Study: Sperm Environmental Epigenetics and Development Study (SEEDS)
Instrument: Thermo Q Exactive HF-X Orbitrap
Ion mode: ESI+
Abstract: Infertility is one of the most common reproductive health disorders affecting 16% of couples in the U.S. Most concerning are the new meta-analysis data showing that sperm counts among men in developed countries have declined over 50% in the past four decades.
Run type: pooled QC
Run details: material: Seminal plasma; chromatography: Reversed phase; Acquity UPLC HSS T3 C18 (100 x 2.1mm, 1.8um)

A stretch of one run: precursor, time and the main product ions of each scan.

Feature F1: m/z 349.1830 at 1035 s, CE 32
82.9432:1 122.0374:1 139.0157:1 200.8781:3 216.8724:2 218.8878:3 221.0491:1 268.9922:1 272.9799:6 274.9611:1 302.9465:3 320.9604:4 349.1830:100

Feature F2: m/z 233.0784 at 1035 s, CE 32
99.0804:46 104.9634:55 106.9588:100 116.9845:45 124.9687:85 131.0004:38 144.0741:30 144.1014:50 157.0161:49 174.0074:32 174.9964:47 175.0264:77 185.9854:45 188.0004:52 189.0082:36 201.0134:50 205.0399:31 219.0222:52

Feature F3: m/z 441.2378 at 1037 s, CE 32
171.0061:20 315.1557:100

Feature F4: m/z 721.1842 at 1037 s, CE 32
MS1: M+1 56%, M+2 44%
182.2099:19 184.0743:97 721.1827:100

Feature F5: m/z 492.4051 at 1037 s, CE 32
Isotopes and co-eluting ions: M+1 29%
74.0965:100 80.9475:7 157.9036:5 492.4010:9

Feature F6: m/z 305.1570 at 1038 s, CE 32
51.9404:5 67.9351:9 84.9377:3 201.8662:10 202.8736:25 203.8802:7 216.8900:4 218.8684:30 219.8750:10 220.8840:38 221.8848:4 230.8681:2 232.8810:3 234.8995:7 242.9050:5 277.8531:3 290.9616:11 305.1581:100

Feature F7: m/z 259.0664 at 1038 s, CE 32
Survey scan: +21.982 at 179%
67.9352:5 83.9300:3 167.0194:11 170.1184:3 183.0165:4 185.0307:27 197.0300:14 201.0258:8 201.8667:7 203.8831:4 213.0298:5 215.0402:100 218.8685:14 219.8761:16 220.8827:4 227.0494:9 231.0393:4 245.0510:95

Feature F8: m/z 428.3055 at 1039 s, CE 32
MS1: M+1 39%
80.9475:100 86.0957:50 109.1249:43 113.9628:50 256.0051:48 302.7957:83 351.0613:49 419.2926:66

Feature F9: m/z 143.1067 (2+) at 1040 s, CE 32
55.0551:44 70.0652:100 71.8483:32 77.2396:28 83.0492:37 88.0396:48 97.1007:38 98.0590:39 98.0840:69 98.0971:49 98.9592:43 100.0759:76 111.0440:35 116.9727:81 129.0303:41

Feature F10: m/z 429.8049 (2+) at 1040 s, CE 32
63.0725:14 73.0470:18 75.4577:13 80.9483:14 84.9883:16 91.0556:14 149.0450:18 165.0920:32 184.0740:40 184.9331:14 308.9496:16 311.2929:100 401.8014:17 420.2993:16

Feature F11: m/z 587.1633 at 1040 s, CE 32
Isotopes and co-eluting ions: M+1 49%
80.9473:26 110.9901:24 264.2676:48 302.7613:36 587.1577:100

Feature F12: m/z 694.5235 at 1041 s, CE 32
80.9479:1 514.4572:1 694.5334:100
